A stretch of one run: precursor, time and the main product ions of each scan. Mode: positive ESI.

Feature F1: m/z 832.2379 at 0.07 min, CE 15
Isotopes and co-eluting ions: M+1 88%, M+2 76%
147.0666/16, 207.0325/23, 221.0841/35, 266.9989/22, 281.0493/58, 282.0479/11,
341.0153/23, 342.0163/10, 355.0702/100, 356.0681/26, 357.0664/16, 415.0305/9,
429.0911/12, 832.2366/16

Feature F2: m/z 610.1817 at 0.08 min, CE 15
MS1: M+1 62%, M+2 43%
147.0639/15, 221.0834/58, 253.2614/20, 265.0201/9, 266.9980/62, 267.9980/18,
281.0507/61, 282.0546/9, 326.9669/10, 355.0687/100, 356.0729/35, 357.0686/24,
400.9836/21, 402.9808/13

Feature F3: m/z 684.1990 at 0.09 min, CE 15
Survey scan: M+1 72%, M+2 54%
147.0668/28, 207.0323/35, 221.0843/42, 266.9993/20, 281.0500/29, 324.9850/15,
341.0160/100, 342.0174/49, 343.0144/23, 355.0687/51, 400.9803/19, 429.0872/54,
430.0908/21, 684.2021/18

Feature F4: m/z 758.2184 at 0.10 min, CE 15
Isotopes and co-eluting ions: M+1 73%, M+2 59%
147.0654/29, 207.0351/13, 221.0832/31, 266.9983/16, 281.0502/100, 282.0457/12,
282.0521/22, 283.0487/14, 326.9630/15, 341.0164/47, 342.0224/8, 355.0692/14,
430.0863/9, 503.1023/12

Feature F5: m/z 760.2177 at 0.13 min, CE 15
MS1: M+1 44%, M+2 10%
147.0657/42, 207.0329/30, 221.0841/29, 267.9982/25, 281.0509/89, 282.0493/100,
283.0476/47, 326.9636/20, 341.0167/59, 342.0182/35, 343.0099/28, 355.0701/21,
416.0320/21, 429.0849/17

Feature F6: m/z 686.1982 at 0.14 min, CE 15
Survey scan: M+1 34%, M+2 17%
207.0317/54, 221.0834/80, 266.9967/31, 281.0524/30, 341.0122/80, 341.0200/52,
342.0184/100, 343.0138/88, 355.0671/44, 357.0659/38, 400.9834/29, 430.0880/67,
431.0835/34, 686.1978/30

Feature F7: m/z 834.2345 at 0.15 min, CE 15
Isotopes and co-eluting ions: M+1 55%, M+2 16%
207.0333/21, 221.0840/68, 222.0868/22, 266.9987/40, 267.9975/24, 268.9958/17,
281.0509/91, 282.0503/50, 283.0497/27, 341.0172/28, 355.0688/100, 356.0705/68,
357.0668/63, 358.0626/20

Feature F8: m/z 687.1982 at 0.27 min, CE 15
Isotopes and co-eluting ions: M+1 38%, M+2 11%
147.0654/47, 207.0348/53, 221.0855/31, 266.9985/31, 324.9883/26, 341.0129/53,
341.0199/32, 342.0228/35, 343.0149/100, 344.0117/33, 355.0696/26, 356.0604/26,
431.0838/85, 432.0863/47

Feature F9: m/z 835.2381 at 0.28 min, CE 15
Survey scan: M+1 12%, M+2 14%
207.0333/26, 208.0355/24, 221.0819/53, 266.9953/40, 268.9991/24, 281.0495/80,
282.0504/100, 283.0496/62, 341.0112/28, 355.0709/80, 356.0711/42, 357.0636/46,
357.0721/73, 358.0654/30

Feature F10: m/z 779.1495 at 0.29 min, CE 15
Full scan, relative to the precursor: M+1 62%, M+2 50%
139.9155/14, 176.8789/15, 299.2555/10, 311.2665/11, 339.3341/13, 392.8199/18,
420.3860/17, 455.2568/11, 565.3514/13, 575.8670/11, 710.4586/12, 761.0533/13,
777.5875/13, 779.1480/100

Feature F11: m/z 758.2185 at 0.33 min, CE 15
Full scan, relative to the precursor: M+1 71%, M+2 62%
147.0668/24, 207.0327/23, 221.0843/44, 281.0506/100, 282.0518/34, 283.0515/16,
326.9651/20, 341.0166/52, 342.0178/22, 355.0692/32, 415.0354/17, 416.0360/11,
429.0890/22, 503.1051/15

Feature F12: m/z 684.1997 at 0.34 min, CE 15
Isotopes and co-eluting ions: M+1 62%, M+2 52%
147.0661/22, 207.0315/34, 221.0839/37, 266.9982/22, 281.0502/27, 282.0497/12,
341.0179/100, 342.0185/35, 343.0127/13, 355.0684/37, 357.0685/11, 400.9835/12,
429.0868/37, 430.0885/26

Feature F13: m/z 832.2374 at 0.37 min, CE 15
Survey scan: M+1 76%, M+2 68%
147.0668/14, 207.0329/13, 221.0830/29, 222.0868/12, 267.0002/32, 281.0504/67,
282.0533/16, 283.0483/6, 326.9645/12, 341.0178/15, 355.0684/100, 356.0689/28,
357.0657/14, 429.0835/7

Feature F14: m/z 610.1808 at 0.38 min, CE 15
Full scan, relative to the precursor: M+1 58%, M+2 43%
147.0663/14, 221.0840/57, 250.9624/10, 266.9988/70, 268.0005/19, 281.0513/62,
282.0509/18, 326.9660/11, 355.0696/100, 356.0679/39, 357.0664/15, 400.9824/24,
401.9882/10, 402.9791/8

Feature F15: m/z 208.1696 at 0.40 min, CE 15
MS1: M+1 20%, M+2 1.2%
123.0885/4, 136.0766/6, 149.0792/5, 151.1011/6, 162.0917/4, 176.1063/23,
176.1110/7, 177.1133/38, 178.1224/46, 179.1217/4, 192.1385/77, 193.1449/60,
194.1498/6, 208.1693/100

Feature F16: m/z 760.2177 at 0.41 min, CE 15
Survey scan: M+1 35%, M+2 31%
147.0650/30, 207.0319/26, 221.0846/33, 281.0510/100, 282.0512/52, 283.0500/41,
328.9643/11, 341.0135/28, 342.0135/13, 343.0074/16, 343.0162/23, 416.0385/11,
417.0373/17, 760.2167/17

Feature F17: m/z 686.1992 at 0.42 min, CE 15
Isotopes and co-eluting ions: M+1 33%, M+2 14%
147.0645/30, 207.0343/44, 221.0827/37, 266.9962/29, 341.0176/70, 342.0170/79,
343.0142/100, 355.0656/29, 356.0677/39, 357.0645/31, 401.9815/20, 430.0876/38,
431.0758/20, 431.0888/46

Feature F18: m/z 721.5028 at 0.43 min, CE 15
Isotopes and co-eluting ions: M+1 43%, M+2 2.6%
112.8947/21, 114.8945/8, 144.9240/7, 223.1465/7, 310.8141/7, 336.7841/6,
377.4143/100, 456.1850/10, 484.3971/7, 550.1886/7, 627.2773/8, 642.3781/6,
705.7469/6, 721.4929/15

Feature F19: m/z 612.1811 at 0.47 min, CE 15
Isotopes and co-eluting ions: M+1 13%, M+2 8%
112.8949/43, 147.0644/55, 221.0840/62, 222.0865/35, 266.9982/100, 267.9974/52,
281.0502/70, 282.0521/36, 283.0478/46, 355.0714/53, 356.0690/69, 357.0680/82,
358.0676/24, 402.9776/29

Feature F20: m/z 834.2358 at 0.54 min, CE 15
147.0660/30, 207.0307/24, 221.0851/69, 222.0833/20, 266.9974/22, 281.0505/100,
282.0520/35, 283.0509/19, 326.9650/30, 341.0178/50, 355.0707/84, 356.0699/45,
357.0704/36, 834.2313/20

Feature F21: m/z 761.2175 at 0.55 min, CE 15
109.9021/20, 147.0650/40, 207.0319/36, 221.0854/31, 223.0828/22, 265.0204/22,
281.0492/100, 282.0510/63, 283.0451/31, 283.0511/73, 341.0164/37, 342.0179/48,
343.0162/70, 761.2183/29

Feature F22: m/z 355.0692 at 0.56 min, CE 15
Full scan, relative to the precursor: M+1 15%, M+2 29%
136.0643/10, 241.2367/15, 244.1677/13, 250.9699/52, 251.9690/21, 252.9639/10,
266.9991/100, 267.9969/39, 268.9830/13, 268.9940/11, 269.0001/21, 297.1435/12,
324.9846/12, 339.1859/30

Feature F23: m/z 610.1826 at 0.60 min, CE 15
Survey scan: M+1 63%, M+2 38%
147.0651/20, 221.0828/31, 221.0890/15, 222.0864/10, 266.9994/69, 267.9980/16,
281.0498/47, 282.0526/12, 326.9672/11, 355.0685/100, 356.0664/28, 356.0801/9,
357.0681/10, 400.9822/24

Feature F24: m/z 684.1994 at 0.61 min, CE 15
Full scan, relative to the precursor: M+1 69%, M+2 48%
147.0651/26, 207.0331/38, 221.0840/41, 267.0006/21, 281.0520/23, 324.9899/10,
341.0175/100, 342.0163/26, 343.0131/18, 355.0685/30, 356.0660/10, 400.9843/13,
429.0859/28, 430.0896/14

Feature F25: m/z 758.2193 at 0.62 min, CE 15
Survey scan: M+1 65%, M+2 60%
147.0651/25, 207.0313/20, 221.0840/33, 266.9982/16, 281.0511/100, 282.0522/29,
283.0493/18, 326.9607/10, 326.9702/10, 341.0171/43, 343.0143/10, 355.0677/21,
415.0358/20, 429.0872/16

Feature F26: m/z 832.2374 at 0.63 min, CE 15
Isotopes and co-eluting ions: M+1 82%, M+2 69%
147.0652/22, 207.0322/15, 221.0831/31, 221.0892/17, 222.0882/14, 266.9987/36,
281.0506/63, 282.0532/15, 326.9668/12, 341.0151/34, 355.0682/100, 356.0684/29,
357.0650/21, 429.0912/13

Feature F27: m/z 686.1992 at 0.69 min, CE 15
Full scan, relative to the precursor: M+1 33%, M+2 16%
207.0312/37, 221.0860/54, 222.0839/27, 267.0007/30, 281.0517/44, 325.9868/26,
341.0184/100, 342.0179/81, 343.0150/83, 344.0144/29, 355.0663/32, 430.0846/36,
431.0852/36, 686.2003/35

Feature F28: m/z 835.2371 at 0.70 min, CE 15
112.8964/33, 221.0838/67, 267.0004/53, 267.9976/30, 269.0005/25, 281.0464/29,
281.0546/31, 282.0529/29, 283.0506/25, 355.0671/89, 355.0748/52, 356.0648/31,
356.0736/61, 357.0675/100

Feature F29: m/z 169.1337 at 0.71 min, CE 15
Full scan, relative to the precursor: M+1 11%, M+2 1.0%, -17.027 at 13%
136.1130/100, 169.1329/67

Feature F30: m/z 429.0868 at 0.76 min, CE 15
120.9851/13, 147.0651/17, 283.0957/15, 309.2756/37, 311.2935/100, 312.2911/46,
324.9826/34, 324.9888/26, 325.3325/16, 325.9875/17, 326.3354/13, 326.9641/20,
341.7095/15, 359.0227/14

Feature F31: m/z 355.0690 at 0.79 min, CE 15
104.1145/12, 138.1646/18, 222.9376/26, 241.9651/15, 250.9647/78, 250.9716/39,
251.3184/21, 251.9668/17, 266.9970/100, 268.0033/20, 294.9419/12, 296.2931/16,
340.1882/14, 341.0177/23

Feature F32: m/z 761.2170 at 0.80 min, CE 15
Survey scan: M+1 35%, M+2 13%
207.0301/17, 221.0853/38, 281.0500/100, 282.0506/58, 283.0466/89, 328.9637/23,
341.0179/51, 342.0141/17, 343.0136/27, 344.0143/18, 357.0628/16, 429.0891/16,
431.0809/16, 761.2261/29

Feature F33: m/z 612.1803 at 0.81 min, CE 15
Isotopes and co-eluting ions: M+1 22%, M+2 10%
147.0666/20, 222.0846/21, 266.9942/25, 267.0016/21, 267.9975/19, 268.9987/34,
281.0496/20, 282.0525/39, 283.0472/21, 355.0685/100, 356.0669/49, 357.0631/45,
357.0744/32, 402.9805/37

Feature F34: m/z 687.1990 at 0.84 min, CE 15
207.0349/23, 221.0795/22, 222.0852/26, 266.9976/26, 268.9941/23, 281.0513/22,
283.0488/25, 342.0193/32, 343.0164/100, 344.0154/25, 357.0670/36, 431.0838/28,
432.0887/27, 687.2040/22

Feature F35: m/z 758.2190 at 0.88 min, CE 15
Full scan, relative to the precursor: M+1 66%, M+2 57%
147.0651/20, 207.0326/17, 221.0848/36, 266.9998/13, 281.0508/100, 282.0520/25,
283.0458/17, 326.9667/13, 341.0188/47, 355.0691/12, 415.0367/13, 429.0888/20,
430.0869/9, 503.1080/10

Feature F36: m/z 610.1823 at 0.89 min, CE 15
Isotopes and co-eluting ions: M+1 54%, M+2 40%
147.0649/22, 221.0845/69, 222.0857/15, 265.0196/14, 266.9986/80, 267.9990/25,
268.9971/16, 281.0506/63, 282.0547/11, 355.0685/100, 356.0695/38, 357.0669/24,
400.9847/23, 401.9870/13

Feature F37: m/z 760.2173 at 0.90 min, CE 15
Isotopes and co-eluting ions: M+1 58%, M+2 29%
147.0656/36, 207.0329/30, 221.0829/26, 281.0515/100, 282.0508/76, 283.0480/55,
326.9656/17, 328.9615/14, 341.0204/35, 342.0154/18, 342.0219/17, 343.0126/19,
355.0683/13, 415.0301/20

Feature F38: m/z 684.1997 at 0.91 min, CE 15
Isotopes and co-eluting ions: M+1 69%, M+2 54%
147.0659/16, 207.0318/31, 221.0844/32, 266.9988/25, 281.0517/21, 324.9881/12,
341.0171/100, 342.0177/27, 343.0127/13, 355.0700/27, 356.0704/15, 429.0868/48,
430.0890/12, 431.0891/11

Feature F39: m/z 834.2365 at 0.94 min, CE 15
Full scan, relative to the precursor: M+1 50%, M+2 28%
147.0638/24, 207.0334/31, 221.0858/52, 266.9979/34, 281.0510/100, 282.0522/49,
283.0467/19, 341.0180/30, 343.0129/20, 355.0701/73, 355.0777/25, 356.0709/47,
357.0659/66, 834.2422/31

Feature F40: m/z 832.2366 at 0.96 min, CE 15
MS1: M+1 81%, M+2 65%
137.1613/13, 147.0653/16, 207.0345/13, 221.0839/38, 222.0840/12, 267.0001/25,
281.0505/62, 282.0508/15, 326.9677/17, 341.0166/24, 342.0179/14, 355.0693/100,
356.0686/36, 832.2350/17

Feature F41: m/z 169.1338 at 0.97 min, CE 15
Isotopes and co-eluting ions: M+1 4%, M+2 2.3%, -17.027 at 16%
112.0428/62, 116.0585/88, 123.0928/72, 127.0738/63, 169.1317/100

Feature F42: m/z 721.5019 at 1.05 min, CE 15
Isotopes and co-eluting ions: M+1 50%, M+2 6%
112.8970/33, 115.0751/19, 144.8578/17, 170.1842/30, 176.8730/32, 305.0759/100,
384.2003/20, 463.4240/20, 473.0494/22, 479.1309/23, 545.8101/17, 562.4794/19,
575.0825/21, 592.1497/61

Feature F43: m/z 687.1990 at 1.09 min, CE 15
127.8737/45, 147.0640/42, 221.0862/57, 223.0819/42, 282.0533/45, 326.9842/47,
341.0172/100, 342.0215/50, 343.0183/48, 344.0171/46, 382.6605/57, 430.0956/37,
431.0858/98, 432.0916/45

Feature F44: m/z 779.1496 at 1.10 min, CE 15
112.8949/10, 179.8723/5, 228.1627/7, 233.1767/7, 356.6817/5, 388.8341/5,
507.3712/5, 509.4548/8, 521.4543/5, 537.4843/6, 549.4832/6, 750.2756/7,
777.6285/6, 779.1451/100

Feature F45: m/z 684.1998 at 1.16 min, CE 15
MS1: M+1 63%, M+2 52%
147.0673/15, 207.0324/30, 221.0833/30, 267.0005/30, 281.0481/10, 281.0547/10,
341.0176/100, 342.0172/29, 343.0140/20, 355.0682/39, 356.0700/12, 400.9869/10,
429.0870/42, 430.0860/16

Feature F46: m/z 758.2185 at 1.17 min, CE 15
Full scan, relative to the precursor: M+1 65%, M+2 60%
147.0672/20, 207.0337/18, 221.0831/27, 266.9976/16, 281.0513/100, 282.0507/25,
283.0484/15, 299.0641/9, 324.9864/9, 326.9651/13, 341.0180/37, 355.0696/16,
415.0359/9, 758.2266/11

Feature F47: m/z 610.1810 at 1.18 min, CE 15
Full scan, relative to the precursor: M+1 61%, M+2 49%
147.0652/16, 221.0853/30, 222.0824/8, 265.0201/8, 266.9993/60, 267.9996/19,
281.0502/34, 282.0476/12, 283.0523/8, 326.9663/15, 355.0695/100, 356.0688/36,
357.0672/21, 400.9866/10

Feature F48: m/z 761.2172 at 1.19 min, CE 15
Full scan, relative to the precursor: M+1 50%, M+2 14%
149.0456/25, 267.0028/23, 281.0515/87, 282.0521/67, 283.0495/100, 326.9684/17,
327.9630/16, 341.0204/18, 342.0106/31, 343.0140/46, 356.0695/16, 607.3849/30,
663.4611/23, 761.2103/25

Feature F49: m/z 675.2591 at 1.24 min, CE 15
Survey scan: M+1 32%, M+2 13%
127.0504/6, 139.0498/1, 165.0479/7, 170.0567/1, 210.0871/27, 211.0892/1,
304.1639/4, 337.0211/1, 513.2436/9, 514.2473/2, 525.1790/1, 581.2381/2,
637.2998/2, 675.2590/100

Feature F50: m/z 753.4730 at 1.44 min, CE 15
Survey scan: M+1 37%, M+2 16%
752.4691/1, 752.5082/1, 752.5215/2, 752.6426/1, 753.4736/100, 753.5140/2,
753.5249/1

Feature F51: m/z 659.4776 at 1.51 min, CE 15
102.0669/16, 124.0817/31, 133.0870/100, 134.0914/16, 177.1136/58, 327.0841/19,
439.2049/18, 495.2614/48, 525.3242/17, 551.3240/37, 607.3856/17, 650.9615/40,
651.9687/19, 659.4755/42

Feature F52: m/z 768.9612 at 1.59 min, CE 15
102.0676/1, 117.0907/1, 124.0823/1, 133.0864/4, 177.1098/1, 405.1571/1,
732.4304/3, 732.9340/2, 733.4194/1, 733.4354/1, 761.0270/2, 761.0421/1,
761.5363/1, 768.9634/100

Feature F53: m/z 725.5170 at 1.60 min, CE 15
133.0875/82, 177.1140/44, 294.0044/34, 310.0479/28, 407.2288/30, 643.5170/31,
685.4219/30, 686.4448/48, 688.4363/46, 689.3951/100, 689.9007/82, 690.4047/28,
690.9651/28, 725.5165/80

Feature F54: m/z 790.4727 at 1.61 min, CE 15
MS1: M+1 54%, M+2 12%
133.0862/2, 177.1133/1, 184.0734/2, 195.0031/1, 198.9743/1, 754.4343/1,
754.4496/1, 754.9452/2, 755.4311/1, 755.4491/1, 783.0291/1, 783.0442/1,
783.5448/1, 790.4749/100

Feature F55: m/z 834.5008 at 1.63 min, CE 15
133.0871/1, 184.0735/7, 185.0761/1, 221.0836/1, 357.0668/1, 623.5018/1,
798.4719/3, 798.9623/1, 798.9753/2, 799.4538/1, 799.4769/2, 799.9765/1,
827.5684/1, 834.5009/100

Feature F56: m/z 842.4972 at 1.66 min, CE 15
133.0869/5, 162.9561/3, 177.1130/4, 184.0736/27, 623.5099/3, 661.4601/11,
717.4791/3, 783.4393/6, 784.4277/4, 784.4456/4, 785.4484/100, 786.4536/31,
842.4854/25, 842.5042/48

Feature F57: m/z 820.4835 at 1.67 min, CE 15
125.0003/7, 184.0733/100, 185.0776/7, 761.4478/7, 762.4545/3, 820.4874/4

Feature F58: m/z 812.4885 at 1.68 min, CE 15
124.9999/8, 184.0734/100, 185.0759/15, 186.0778/3, 810.5936/2, 812.4857/5

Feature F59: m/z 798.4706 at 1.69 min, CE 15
107.0875/4, 125.0004/10, 133.0868/5, 184.0736/100, 185.0752/8, 185.0804/4,
337.2761/4, 513.2316/3, 538.4055/3, 673.5193/15, 674.5201/8, 739.4297/3,
743.4450/6, 798.4634/6

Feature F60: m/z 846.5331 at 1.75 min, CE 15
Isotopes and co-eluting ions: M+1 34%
124.9999/2, 184.0734/24, 624.5040/2, 662.4580/6, 663.4627/5, 785.4501/9,
786.4521/41, 787.4573/55, 788.4412/4, 788.4623/19, 789.4771/15, 790.4792/3,
844.5220/7, 846.5322/100

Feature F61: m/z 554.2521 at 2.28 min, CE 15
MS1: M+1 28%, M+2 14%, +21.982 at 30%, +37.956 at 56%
104.1073/5, 163.9783/11, 499.2267/4, 500.2178/14, 500.2312/4, 518.2273/80,
519.2216/7, 519.2344/19, 520.2348/12, 536.2412/74, 537.2438/17, 537.2555/4,
538.2498/4, 554.2507/100

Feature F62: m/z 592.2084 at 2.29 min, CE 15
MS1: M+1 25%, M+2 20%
518.2208/1, 536.2321/1, 554.2421/2, 592.2080/100

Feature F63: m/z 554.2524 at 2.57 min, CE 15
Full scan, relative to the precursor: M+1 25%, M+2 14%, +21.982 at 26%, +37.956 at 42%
163.9774/9, 411.2285/47, 412.2315/10, 429.2387/74, 430.2395/15, 500.2205/61,
501.2226/14, 518.2308/79, 519.2346/22, 520.2298/12, 536.2407/62, 537.2463/18,
538.2413/13, 554.2504/100

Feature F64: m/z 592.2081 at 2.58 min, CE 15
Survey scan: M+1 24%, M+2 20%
592.2081/100

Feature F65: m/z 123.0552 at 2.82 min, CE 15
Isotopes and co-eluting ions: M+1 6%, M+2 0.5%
105.0421/3, 123.0548/100

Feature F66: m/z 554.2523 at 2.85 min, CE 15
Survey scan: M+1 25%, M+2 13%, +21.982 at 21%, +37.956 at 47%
163.9787/7, 411.2285/33, 412.2313/8, 429.2390/41, 430.2420/13, 500.2185/57,
501.2210/18, 502.2192/6, 518.2320/55, 519.2321/16, 520.2340/8, 536.2395/57,
537.2430/13, 554.2487/100

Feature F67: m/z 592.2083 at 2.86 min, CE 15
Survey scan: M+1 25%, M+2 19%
592.2079/100

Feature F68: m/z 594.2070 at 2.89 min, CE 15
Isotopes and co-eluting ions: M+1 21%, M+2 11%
148.0037/1, 184.0724/1, 281.1030/1, 395.2529/1, 484.2403/2, 502.2562/1,
518.2250/3, 520.2577/1, 536.2314/1, 538.2751/2, 554.2375/4, 554.2513/2,
555.2483/1, 594.2073/100

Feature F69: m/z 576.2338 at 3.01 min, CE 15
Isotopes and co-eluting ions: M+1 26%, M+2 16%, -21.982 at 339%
184.0719/1, 201.0957/2, 576.2344/100

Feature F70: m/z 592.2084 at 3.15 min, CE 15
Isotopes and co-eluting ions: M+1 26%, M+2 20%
184.0746/1, 554.2427/1, 592.2084/100

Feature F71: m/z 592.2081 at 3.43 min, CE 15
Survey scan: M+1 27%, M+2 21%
104.1075/1, 554.2426/1, 555.2504/1, 592.2081/100

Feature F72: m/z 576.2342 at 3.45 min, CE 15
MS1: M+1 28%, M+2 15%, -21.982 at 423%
184.0750/1, 576.2337/100

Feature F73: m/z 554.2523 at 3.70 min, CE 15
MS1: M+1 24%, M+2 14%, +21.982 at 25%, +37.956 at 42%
104.1076/7, 163.9775/9, 411.2281/22, 429.2407/33, 430.2420/7, 499.2208/6,
500.2188/43, 501.2121/6, 518.2241/25, 518.2357/35, 519.2343/17, 536.2411/62,
537.2425/14, 554.2499/100

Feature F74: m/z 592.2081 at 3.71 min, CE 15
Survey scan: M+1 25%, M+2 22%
104.1075/1, 554.2402/1, 592.2091/100

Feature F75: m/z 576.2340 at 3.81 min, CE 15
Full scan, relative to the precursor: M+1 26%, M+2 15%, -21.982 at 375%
104.1080/1, 184.0732/1, 576.2352/100

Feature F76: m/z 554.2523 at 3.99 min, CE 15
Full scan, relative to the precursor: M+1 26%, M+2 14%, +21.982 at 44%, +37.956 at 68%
104.1075/16, 163.9767/9, 411.2299/27, 429.2390/49, 430.2416/9, 499.2212/35,
500.2190/50, 501.2236/15, 518.2312/69, 519.2354/19, 536.2411/65, 537.2460/18,
538.2421/10, 554.2504/100

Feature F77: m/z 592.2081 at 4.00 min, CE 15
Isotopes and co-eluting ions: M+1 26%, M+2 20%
532.2493/1, 533.2526/1, 592.2083/100

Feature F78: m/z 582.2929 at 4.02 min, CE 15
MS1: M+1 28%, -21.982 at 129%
104.1070/89, 105.1090/4, 105.1136/2, 124.9987/4, 184.0726/3, 523.2195/100,
524.2228/31, 525.2323/38, 526.2226/6, 526.2448/3, 582.2903/52

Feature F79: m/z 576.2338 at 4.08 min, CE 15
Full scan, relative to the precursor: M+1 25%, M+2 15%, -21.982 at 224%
104.1068/1, 576.2338/100

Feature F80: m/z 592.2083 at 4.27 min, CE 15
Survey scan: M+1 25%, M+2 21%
592.2084/100

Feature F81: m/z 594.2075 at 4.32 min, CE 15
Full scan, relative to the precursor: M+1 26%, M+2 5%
104.1073/1, 148.0057/1, 162.9482/1, 185.0978/2, 210.1612/1, 313.2823/1,
395.2516/2, 395.2574/1, 500.2243/1, 502.2508/1, 536.2361/1, 552.3046/3,
554.2397/2, 594.2072/100

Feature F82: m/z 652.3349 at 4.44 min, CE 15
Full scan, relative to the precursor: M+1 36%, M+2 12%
126.0221/8, 137.0460/100, 138.0467/7, 208.0649/4, 209.1331/8, 213.1636/4,
227.1432/6, 319.2418/15, 337.2521/28, 338.2518/6, 462.2664/57, 463.2669/15,
464.2665/7, 480.2754/10

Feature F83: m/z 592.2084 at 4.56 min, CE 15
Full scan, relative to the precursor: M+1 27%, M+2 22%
185.0999/1, 554.2397/1, 592.2087/100

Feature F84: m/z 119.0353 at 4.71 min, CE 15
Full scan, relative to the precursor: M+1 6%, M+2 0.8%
119.0360/100

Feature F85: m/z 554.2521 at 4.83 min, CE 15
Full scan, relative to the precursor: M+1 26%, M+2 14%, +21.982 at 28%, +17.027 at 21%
163.9777/12, 411.2275/21, 429.2390/35, 430.2425/18, 500.2192/37, 501.2189/15,
518.2238/28, 518.2341/32, 519.2249/8, 519.2401/11, 520.2286/10, 536.2400/54,
537.2426/20, 554.2495/100

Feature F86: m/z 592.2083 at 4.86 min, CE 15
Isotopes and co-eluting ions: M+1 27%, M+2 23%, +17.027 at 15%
184.0734/1, 185.0980/2, 208.0000/1, 407.2527/1, 487.2155/2, 488.2224/1,
505.2212/1, 505.2339/6, 506.2307/2, 525.5322/1, 552.3118/1, 554.2330/1,
554.2515/1, 592.2090/100

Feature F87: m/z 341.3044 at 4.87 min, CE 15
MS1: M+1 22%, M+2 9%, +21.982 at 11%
109.1003/5, 119.0858/4, 128.0614/2, 191.0265/2, 218.8886/12, 226.2117/3,
240.2314/100, 241.2355/5, 296.2930/5, 310.2180/10, 314.2108/2, 324.9956/3,
326.9631/5, 341.3087/6

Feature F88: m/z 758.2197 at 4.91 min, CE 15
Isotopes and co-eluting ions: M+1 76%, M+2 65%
147.0656/31, 184.0730/61, 207.0334/19, 221.0835/34, 281.0512/100, 282.0517/32,
283.0485/16, 326.9634/18, 341.0172/46, 342.0161/12, 355.0708/25, 415.0375/10,
429.0919/12, 503.1006/10

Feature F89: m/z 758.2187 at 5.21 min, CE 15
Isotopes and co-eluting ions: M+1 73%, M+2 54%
147.0646/22, 184.0733/55, 207.0329/16, 221.0840/35, 267.0002/10, 281.0502/100,
282.0524/31, 283.0487/14, 326.9617/10, 341.0181/48, 342.0164/17, 355.0670/17,
415.0347/14, 758.2178/9

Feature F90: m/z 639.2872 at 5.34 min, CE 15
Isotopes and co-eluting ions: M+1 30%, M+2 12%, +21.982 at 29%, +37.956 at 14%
129.1023/4, 203.0558/3, 265.0114/3, 283.0173/11, 316.9973/3, 339.2884/7,
341.3081/2, 361.2706/2, 401.2705/3, 459.2177/3, 459.2308/3, 463.2159/11,
463.2260/5, 639.2891/100

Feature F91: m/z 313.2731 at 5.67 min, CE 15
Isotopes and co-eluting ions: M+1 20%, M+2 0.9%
128.0605/66, 129.0670/59, 136.0593/88, 142.0508/56, 154.8751/63, 156.0824/58,
183.0913/58, 197.1069/74, 210.1006/96, 212.0970/69, 212.1966/100, 223.1243/77,
254.1259/64, 313.2698/65

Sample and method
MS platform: Waters SYNAPT G2-S
